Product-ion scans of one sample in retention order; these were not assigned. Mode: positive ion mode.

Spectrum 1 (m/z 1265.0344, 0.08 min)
457.953 [5];
575.076 [4];
635.403 [3];
644.013 [100];
644.471 [4];
644.954 [5];
645.016 [13];
646.007 [12];
735.778 [4];
797.169 [6];
828.615 [4];
866.606 [5];
880.712 [9];
1004.514 [5];
1084.804 [6]

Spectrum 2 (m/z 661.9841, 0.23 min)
132.983 [7];
158.963 [7];
200.958 [4];
226.953 [39];
252.899 [5];
288.918 [5];
294.932 [8];
362.920 [16];
386.842 [5];
387.857 [5];
390.879 [9];
404.839 [5];
412.858 [5];
416.877 [6];
418.827 [6];
422.876 [5];
444.824 [7];
454.949 [5];
456.856 [7];
520.886 [5];
539.988 [8];
567.815 [8];
596.837 [6];
598.818 [5];
621.940 [5];
622.035 [17];
638.858 [8];
659.986 [100];
661.991 [16]

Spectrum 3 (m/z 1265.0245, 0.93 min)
158.972 [7];
176.032 [5];
643.960 [13];
644.010 [100];
645.014 [20];
646.000 [6];
991.082 [5];
1010.890 [3];
1046.574 [5];
1087.586 [2];
1087.786 [3];
1114.721 [4];
1142.142 [4]

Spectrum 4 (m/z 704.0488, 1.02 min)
83.020 [3];
234.909 [3];
255.006 [3];
511.989 [3];
540.793 [2];
571.029 [3];
602.032 [3];
644.011 [100];
645.011 [12];
646.011 [3]

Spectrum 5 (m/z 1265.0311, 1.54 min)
216.922 [3];
594.086 [4];
642.823 [3];
643.667 [3];
643.945 [14];
644.015 [100];
645.017 [24];
645.598 [2];
645.674 [3];
646.013 [2];
646.234 [3];
662.015 [4];
854.175 [6];
947.144 [4];
990.564 [2];
995.602 [3];
1144.691 [3];
1154.435 [3]

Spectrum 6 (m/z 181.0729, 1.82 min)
95.971 [5];
97.968 [4];
113.963 [4];
118.980 [5];
121.054 [6];
124.048 [10];
139.963 [4];
141.894 [4];
141.957 [4];
157.961 [4];
159.970 [4];
177.981 [4];
181.075 [100]

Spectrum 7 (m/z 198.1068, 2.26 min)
123.040 [1];
138.066 [12];
158.970 [1];
198.106 [100]

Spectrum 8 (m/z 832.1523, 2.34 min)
80.947 [11];
158.967 [12];
209.118 [7];
211.129 [100];
212.102 [8];
212.129 [39];
213.133 [11];
288.927 [11];
334.906 [7];
356.810 [9];
390.833 [7];
408.814 [14];
417.489 [6];
436.815 [7];
485.131 [14];
514.839 [15];
530.384 [9];
573.945 [11];
576.897 [6];
596.807 [9];
601.161 [17];
602.748 [5];
615.794 [11];
619.672 [6];
644.015 [58];
658.913 [5];
664.048 [12];
666.750 [9];
729.937 [5];
828.523 [6]

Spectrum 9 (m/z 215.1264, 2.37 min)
113.002 [5];
126.981 [7];
140.926 [9];
154.048 [11];
157.023 [18];
215.126 [100]

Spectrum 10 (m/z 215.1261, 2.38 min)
139.074 [5];
156.979 [6];
192.958 [5];
196.112 [4];
204.939 [8];
215.125 [100]

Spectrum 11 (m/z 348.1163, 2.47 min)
199.188 [88];
216.035 [56];
227.071 [54];
230.849 [54];
270.043 [49];
313.046 [76];
319.095 [71];
319.124 [90];
331.088 [78];
346.079 [100]

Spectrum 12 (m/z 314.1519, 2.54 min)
111.075 [7];
212.870 [4];
270.121 [5];
280.113 [5];
281.118 [5];
282.121 [4];
298.119 [5];
312.317 [4];
314.152 [100]

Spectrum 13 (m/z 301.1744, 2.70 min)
135.082 [1];
150.073 [1];
163.071 [1];
165.098 [1];
176.927 [1];
198.080 [1];
216.123 [2];
232.988 [1];
238.995 [1];
240.144 [1];
243.129 [3];
244.142 [1];
252.112 [1];
255.130 [1];
268.095 [1];
271.128 [8];
273.132 [1];
280.769 [1];
286.151 [11];
287.152 [3];
288.153 [1];
301.175 [100]

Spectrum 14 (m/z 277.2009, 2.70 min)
133.066 [9];
197.969 [6];
200.123 [11];
201.038 [6];
201.118 [9];
202.132 [10];
227.138 [5];
253.089 [8];
260.189 [5];
277.199 [100]

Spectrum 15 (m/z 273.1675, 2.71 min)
80.946 [19];
117.945 [9];
172.089 [8];
200.126 [7];
212.979 [6];
213.988 [6];
229.853 [5];
248.927 [10];
268.902 [6];
273.168 [100]

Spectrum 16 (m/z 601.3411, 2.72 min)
132.987 [16];
226.879 [8];
272.303 [10];
298.153 [25];
299.160 [9];
300.181 [10];
301.139 [5];
301.179 [100];
301.229 [5];
302.179 [24];
308.822 [10];
340.883 [10];
360.835 [5];
365.012 [4];
375.923 [6];
378.877 [11];
381.944 [9];
400.903 [8];
436.882 [9];
436.937 [5];
438.769 [5];
452.194 [7];
478.748 [9];
499.710 [5];
511.884 [7];
540.784 [6];
562.836 [5];
599.825 [9]

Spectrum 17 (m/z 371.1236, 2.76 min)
124.071 [4];
126.026 [5];
188.139 [6];
190.084 [91];
191.087 [10];
192.089 [7];
192.857 [7];
204.028 [27];
216.967 [5];
220.040 [55];
220.984 [6];
221.031 [93];
222.032 [8];
223.033 [4];
238.049 [4];
250.102 [7];
250.802 [4];
258.969 [6];
290.945 [5];
297.146 [3];
298.121 [7];
299.140 [3];
301.029 [5];
310.761 [3];
313.139 [5];
326.910 [4];
326.983 [7];
327.980 [5];
339.158 [4];
345.016 [6];
348.668 [7];
350.976 [5];
354.124 [11];
359.993 [4];
361.978 [7];
371.124 [100]

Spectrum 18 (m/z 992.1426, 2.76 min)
190.082 [19];
191.087 [4];
204.026 [3];
220.040 [8];
221.031 [3];
222.028 [3];
354.117 [2];
368.109 [14];
369.077 [3];
369.107 [8];
370.116 [6];
371.124 [100];
372.124 [22];
373.121 [5];
476.868 [2];
644.016 [3];
876.836 [2]

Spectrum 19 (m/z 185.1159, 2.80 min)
158.926 [4];
163.112 [5];
167.029 [6];
181.125 [14];
185.116 [100]

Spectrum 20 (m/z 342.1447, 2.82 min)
114.091 [5];
150.070 [5];
166.081 [4];
198.056 [4];
212.901 [3];
220.926 [4];
226.864 [4];
250.106 [4];
252.080 [7];
255.097 [4];
257.114 [6];
265.084 [4];
265.324 [3];
267.123 [5];
272.097 [3];
283.089 [12];
284.145 [3];
285.102 [3];
290.007 [4];
296.158 [6];
297.099 [4];
298.126 [5];
300.897 [4];
301.045 [3];
301.181 [5];
310.086 [4];
310.116 [3];
311.122 [4];
312.130 [8];
313.124 [4];
313.148 [5];
313.885 [6];
317.167 [3];
327.124 [8];
330.137 [5];
342.147 [100]

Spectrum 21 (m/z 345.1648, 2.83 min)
80.948 [2];
136.074 [1];
144.979 [1];
150.073 [1];
150.090 [1];
151.101 [11];
152.097 [1];
166.033 [1];
168.102 [2];
179.026 [2];
180.059 [1];
182.158 [1];
198.058 [19];
199.025 [1];
214.922 [1];
227.101 [1];
230.113 [2];
241.119 [1];
243.136 [2];
271.126 [1];
283.092 [3];
286.152 [1];
298.035 [1];
298.114 [4];
304.984 [1];
311.117 [3];
313.135 [2];
315.121 [2];
317.176 [1];
328.081 [1];
328.113 [1];
330.128 [1];
342.757 [3];
343.150 [8];
343.194 [1];
345.164 [100]

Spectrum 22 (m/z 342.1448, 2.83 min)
80.951 [6];
82.945 [5];
90.967 [4];
163.075 [4];
212.978 [4];
228.026 [4];
243.138 [6];
245.890 [6];
257.104 [4];
260.143 [5];
266.091 [7];
269.099 [4];
271.125 [8];
280.070 [10];
280.902 [6];
281.074 [3];
285.141 [5];
286.156 [5];
287.118 [4];
290.923 [4];
298.129 [7];
298.903 [5];
312.097 [4];
313.134 [6];
314.052 [3];
315.115 [3];
327.120 [5];
342.147 [100]

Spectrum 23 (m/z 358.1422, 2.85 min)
149.083 [9];
152.089 [5];
179.027 [5];
186.122 [8];
199.049 [7];
212.913 [8];
241.116 [7];
269.104 [6];
284.093 [6];
285.142 [26];
298.148 [7];
299.163 [16];
300.164 [51];
301.167 [6];
349.004 [8];
358.142 [100]

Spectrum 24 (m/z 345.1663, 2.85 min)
80.945 [11];
149.070 [15];
150.075 [8];
151.096 [8];
166.031 [11];
168.100 [36];
180.046 [16];
185.101 [6];
187.088 [10];
195.082 [10];
198.061 [62];
199.061 [10];
227.055 [9];
245.983 [7];
253.112 [11];
267.048 [6];
271.107 [7];
278.955 [11];
280.162 [7];
283.096 [6];
298.124 [5];
311.129 [14];
313.134 [13];
318.041 [5];
326.103 [8];
330.124 [7];
343.165 [15];
345.163 [100]

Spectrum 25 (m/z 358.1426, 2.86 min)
83.023 [4];
152.091 [5];
215.914 [3];
249.958 [4];
269.152 [2];
271.119 [4];
271.165 [3];
283.163 [3];
284.138 [4];
285.143 [15];
286.149 [5];
296.698 [3];
299.171 [3];
299.884 [4];
300.167 [24];
301.172 [13];
302.142 [3];
358.141 [100]

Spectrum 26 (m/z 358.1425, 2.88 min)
149.080 [3];
151.082 [4];
152.087 [2];
164.149 [4];
217.104 [2];
228.128 [4];
255.100 [4];
257.165 [4];
270.116 [8];
270.162 [7];
271.162 [4];
277.833 [4];
281.148 [3];
283.125 [4];
284.132 [8];
285.143 [23];
286.137 [3];
298.149 [9];
299.167 [5];
300.168 [32];
301.171 [4];
313.111 [2];
316.893 [5];
350.103 [2];
355.992 [3];
356.124 [2];
358.142 [100]

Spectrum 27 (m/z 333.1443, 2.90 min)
80.947 [4];
150.094 [7];
151.099 [8];
152.090 [14];
153.108 [4];
168.103 [3];
173.075 [3];
182.063 [42];
183.055 [6];
183.070 [6];
186.910 [4];
187.115 [3];
193.872 [4];
209.040 [4];
212.986 [5];
214.922 [3];
248.997 [4];
255.133 [3];
257.143 [3];
265.081 [3];
266.069 [3];
272.149 [3];
276.021 [4];
283.126 [9];
285.136 [3];
286.144 [3];
290.064 [3];
290.888 [4];
297.141 [3];
299.163 [4];
300.165 [14];
316.114 [3];
330.047 [4];
331.133 [77];
331.212 [4];
333.147 [100]

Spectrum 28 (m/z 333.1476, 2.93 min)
83.022 [3];
120.083 [3];
120.992 [4];
136.055 [2];
136.081 [3];
137.009 [4];
140.903 [3];
149.059 [4];
150.091 [10];
151.099 [5];
152.089 [10];
153.092 [2];
168.102 [3];
182.062 [21];
183.069 [5];
184.067 [4];
206.936 [2];
212.900 [2];
222.118 [3];
230.896 [2];
238.992 [2];
240.110 [3];
255.100 [2];
267.108 [2];
268.948 [2];
283.112 [3];
284.142 [3];
290.992 [2];
292.964 [2];
298.155 [2];
299.122 [3];
300.167 [3];
309.884 [2];
331.130 [50];
331.214 [5];
333.148 [100]

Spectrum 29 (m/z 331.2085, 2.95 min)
82.942 [9];
122.090 [18];
136.059 [12];
149.066 [14];
150.072 [19];
151.099 [39];
152.090 [16];
174.903 [16];
179.026 [12];
180.048 [21];
182.064 [96];
214.918 [14];
224.973 [12];
233.171 [12];
240.107 [17];
247.075 [12];
269.061 [13];
272.141 [13];
272.859 [12];
274.705 [15];
283.122 [22];
284.168 [24];
298.149 [22];
300.162 [29];
305.108 [10];
311.254 [12];
315.002 [11];
316.103 [29];
329.194 [16];
329.651 [15];
329.681 [9];
331.210 [100]

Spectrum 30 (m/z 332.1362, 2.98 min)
120.078 [12];
137.007 [12];
138.010 [10];
148.073 [6];
149.077 [22];
150.076 [7];
150.097 [27];
152.089 [12];
153.097 [9];
180.047 [9];
181.049 [8];
182.068 [19];
183.067 [13];
183.145 [9];
195.106 [12];
204.132 [12];
228.119 [8];
228.943 [8];
230.147 [8];
232.140 [7];
232.923 [9];
259.138 [8];
267.851 [12];
270.917 [12];
272.151 [20];
273.153 [23];
283.127 [24];
291.012 [12];
295.140 [15];
296.129 [7];
298.155 [10];
299.154 [10];
315.095 [9];
316.111 [13];
330.122 [8];
332.136 [100]

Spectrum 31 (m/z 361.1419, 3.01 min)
211.100 [3];
229.115 [8];
256.230 [4];
271.124 [10];
273.841 [5];
286.156 [7];
299.058 [5];
299.121 [38];
300.075 [5];
300.117 [5];
311.126 [6];
313.081 [6];
313.133 [16];
314.161 [7];
315.167 [7];
315.985 [3];
317.681 [4];
327.107 [8];
329.081 [6];
329.118 [16];
333.992 [6];
334.055 [12];
342.079 [9];
344.321 [4];
352.059 [7];
359.114 [3];
359.142 [5];
359.214 [7];
361.146 [100]

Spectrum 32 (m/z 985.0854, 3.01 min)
240.876 [3];
251.168 [2];
334.055 [13];
336.047 [6];
363.911 [3];
364.064 [100];
364.447 [2];
365.071 [19];
366.059 [32];
367.064 [7];
382.062 [2];
386.993 [2];
584.761 [2];
584.907 [3];
598.771 [3];
644.011 [36];
645.008 [5];
646.009 [3];
652.884 [3];
719.919 [4];
758.639 [2];
760.034 [2];
794.584 [3];
872.278 [4];
920.621 [3]

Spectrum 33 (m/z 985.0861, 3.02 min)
193.008 [3];
233.121 [3];
247.003 [3];
334.051 [2];
334.080 [3];
354.059 [2];
362.756 [2];
363.994 [3];
364.064 [100];
365.068 [6];
366.060 [28];
366.149 [2];
367.064 [4];
492.846 [3];
505.705 [2];
560.750 [2];
601.996 [2];
621.007 [2];
644.016 [35];
645.016 [6];
732.781 [2];
751.764 [2];
778.744 [2];
829.833 [3];
878.204 [2];
925.800 [4];
982.126 [3]

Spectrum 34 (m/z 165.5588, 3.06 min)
84.955 [38];
96.034 [42];
109.052 [51];
125.061 [59];
125.985 [38];
126.066 [43];
126.993 [50];
143.997 [100];
148.078 [41];
162.011 [64]

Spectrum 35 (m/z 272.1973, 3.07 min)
137.002 [13];
147.081 [10];
159.059 [10];
160.990 [15];
161.011 [7];
170.957 [9];
171.080 [13];
200.122 [24];
213.128 [100];
214.917 [13];
215.142 [79];
216.150 [11];
224.947 [11];
230.987 [17];
232.924 [17];
249.007 [12]

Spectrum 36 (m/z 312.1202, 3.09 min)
84.958 [2];
169.094 [2];
175.043 [2];
175.114 [2];
194.862 [2];
195.090 [2];
220.967 [3];
231.036 [2];
235.123 [3];
236.123 [2];
253.152 [2];
268.810 [2];
269.285 [2];
270.791 [2];
270.978 [2];
271.086 [3];
273.092 [4];
276.138 [2];
277.151 [7];
295.096 [2];
295.132 [4];
310.181 [3];
312.120 [100]

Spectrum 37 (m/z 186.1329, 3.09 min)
84.958 [17];
102.037 [7];
118.965 [12];
128.099 [10];
144.990 [13];
145.103 [42];
163.002 [9];
163.115 [100];
166.062 [12];
181.016 [31];
181.125 [16];
181.948 [8];
186.130 [33]

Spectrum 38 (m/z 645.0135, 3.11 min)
128.949 [77];
188.969 [48];
316.886 [66];
322.975 [59];
330.108 [75];
332.243 [41];
384.779 [52];
408.951 [75];
425.944 [36];
443.029 [45];
454.845 [57];
542.034 [48];
546.852 [43];
548.131 [39];
560.991 [64];
561.894 [100];
566.109 [57];
574.938 [66];
582.807 [48];
602.868 [43];
617.767 [61];
622.059 [59];
632.839 [41];
641.647 [55]

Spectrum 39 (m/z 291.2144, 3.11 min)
171.083 [5];
172.011 [5];
173.830 [4];
215.144 [17];
274.209 [10];
291.217 [100]

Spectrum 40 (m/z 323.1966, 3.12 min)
95.041 [54];
171.082 [28];
176.895 [43];
180.936 [45];
204.889 [38];
209.057 [32];
213.129 [49];
227.145 [35];
240.908 [35];
257.058 [45];
266.096 [32];
285.063 [69];
290.100 [49];
291.118 [42];
297.917 [50];
314.993 [23];
321.172 [27];
323.199 [100]

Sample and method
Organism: Homo sapiens
MS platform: maXis
Study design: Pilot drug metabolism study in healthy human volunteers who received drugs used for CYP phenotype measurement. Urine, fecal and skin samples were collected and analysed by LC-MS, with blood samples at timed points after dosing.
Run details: run type: standard
Data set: DrugMetabolism
Repository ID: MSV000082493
